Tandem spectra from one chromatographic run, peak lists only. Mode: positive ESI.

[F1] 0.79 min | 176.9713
m/z | height
138.120 | 100
125.959 | 74
159.966 | 67
146.962 | 60
128.952 | 58
141.956 | 57
160.137 | 56
140.966 | 55
98.095 | 46
125.000 | 46

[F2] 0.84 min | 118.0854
m/z | height
118.086 | 100
116.964 | 20
117.105 | 15
118.157 | 4

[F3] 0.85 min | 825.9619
m/z | height
825.966 | 100
581.927 | 54
694.947 | 39
245.894 | 35
583.945 | 34
331.918 | 33
447.913 | 33
125.035 | 33
284.903 | 32
331.965 | 30

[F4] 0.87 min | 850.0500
m/z | height
807.995 | 100
563.962 | 43
850.045 | 40
299.937 | 25
391.921 | 23
420.894 | 23
695.990 | 21
315.951 | 21
675.974 | 19
635.974 | 18

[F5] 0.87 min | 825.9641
m/z | height
825.957 | 100
378.902 | 69
394.838 | 62
229.923 | 61
380.921 | 59
356.893 | 57
263.894 | 53
454.877 | 53
696.956 | 51
581.919 | 49

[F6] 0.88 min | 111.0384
m/z | height
99.011 | 100
87.001 | 56
88.021 | 53
79.017 | 44
91.025 | 44
106.032 | 44
96.009 | 42
90.945 | 36

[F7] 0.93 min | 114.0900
m/z | height
114.090 | 100
90.525 | 50
93.041 | 20
87.663 | 4
97.393 | 4

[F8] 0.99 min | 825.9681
m/z | height
825.967 | 100
693.941 | 36
469.916 | 29
579.907 | 27
245.887 | 27
811.673 | 26
173.947 | 26
225.240 | 25
279.873 | 24
287.904 | 24

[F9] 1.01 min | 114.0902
m/z | height
114.090 | 100
113.071 | 27
113.059 | 25
113.064 | 19
114.110 | 18
113.093 | 16

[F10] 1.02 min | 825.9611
m/z | height
825.971 | 100
358.882 | 24
545.966 | 24
320.878 | 24
694.970 | 23
266.891 | 23
262.892 | 22
272.929 | 22
299.937 | 22
291.939 | 21

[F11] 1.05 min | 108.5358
m/z | height
87.008 | 100
96.008 | 89
86.007 | 80
90.945 | 48

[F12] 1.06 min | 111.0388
m/z | height
97.027 | 100
99.017 | 69
88.022 | 62
108.023 | 62
111.040 | 62
87.002 | 55
100.030 | 45
99.887 | 22
108.959 | 22

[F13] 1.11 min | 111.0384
m/z | height
99.012 | 100
88.026 | 58
97.027 | 47
74.972 | 26
94.090 | 23
87.006 | 15

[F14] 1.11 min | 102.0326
m/z | height
97.029 | 100
79.018 | 87
88.025 | 76

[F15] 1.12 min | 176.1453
m/z | height
120.108 | 100
158.960 | 65
129.119 | 52
97.973 | 52
124.112 | 47
139.961 | 47
157.974 | 42
142.139 | 42
128.944 | 41
141.055 | 41

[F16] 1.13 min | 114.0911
m/z | height
114.090 | 100
113.070 | 47
114.073 | 44
113.930 | 36

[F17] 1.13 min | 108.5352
m/z | height
98.512 | 100
97.511 | 15
87.006 | 10
95.431 | 7
94.596 | 6
93.227 | 4

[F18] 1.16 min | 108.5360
m/z | height
98.511 | 100
87.006 | 51
86.004 | 50
77.594 | 36
88.127 | 5

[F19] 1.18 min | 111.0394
m/z | height
98.512 | 100
88.025 | 48
97.523 | 42
93.361 | 41
107.513 | 36
108.536 | 34
81.518 | 34
99.012 | 31
89.506 | 30
87.001 | 28

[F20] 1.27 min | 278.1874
m/z | height
278.189 | 100
149.023 | 82
90.985 | 65
147.044 | 61
215.082 | 60
223.109 | 55
139.121 | 54
244.913 | 54
125.033 | 47
163.036 | 46

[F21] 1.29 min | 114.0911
m/z | height
114.091 | 100
96.960 | 34

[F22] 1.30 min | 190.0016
m/z | height
125.984 | 100
170.971 | 54
160.193 | 47
154.935 | 45
155.071 | 42
130.979 | 37
154.972 | 35
84.960 | 34
149.968 | 34
162.014 | 33

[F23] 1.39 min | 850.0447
m/z | height
808.007 | 100
691.357 | 53
523.968 | 49
236.954 | 43
245.943 | 42
452.083 | 39
594.905 | 38
318.944 | 38
695.985 | 38
412.910 | 36

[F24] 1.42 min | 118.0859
m/z | height
118.088 | 100
82.940 | 39
102.052 | 31

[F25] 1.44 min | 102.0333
m/z | height
90.524 | 100
99.452 | 73
99.523 | 62

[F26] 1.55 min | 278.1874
m/z | height
278.191 | 100
117.068 | 41
87.043 | 36
233.126 | 36
83.027 | 34
171.137 | 31
230.908 | 31
178.071 | 25
171.116 | 24
219.048 | 18

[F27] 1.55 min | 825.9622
m/z | height
825.968 | 100
469.912 | 50
357.908 | 29
212.921 | 27
599.866 | 27
581.922 | 23
231.936 | 23
340.982 | 23
248.911 | 21
306.967 | 20

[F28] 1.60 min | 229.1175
m/z | height
229.116 | 100
183.114 | 80
118.088 | 74
84.055 | 36
193.148 | 34
212.264 | 32
211.104 | 32
186.113 | 24
148.993 | 14
156.108 | 14

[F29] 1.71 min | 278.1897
m/z | height
149.021 | 100
278.187 | 80
149.046 | 77
141.864 | 50
208.105 | 47
95.051 | 43
121.096 | 43
113.919 | 41
250.991 | 33
249.900 | 31

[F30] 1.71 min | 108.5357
m/z | height
98.512 | 100
89.506 | 57
97.513 | 51
90.947 | 47
88.626 | 16

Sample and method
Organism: Homo sapiens
Acquired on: maXis
Study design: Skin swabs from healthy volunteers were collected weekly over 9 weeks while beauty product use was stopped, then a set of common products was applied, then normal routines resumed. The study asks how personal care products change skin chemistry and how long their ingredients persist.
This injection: material: skin swab, Armpit; clinical group: healthy; method: C18 positive ESI, maXis Q-TOF; treatment: personal products resumed; time: week 8
Project: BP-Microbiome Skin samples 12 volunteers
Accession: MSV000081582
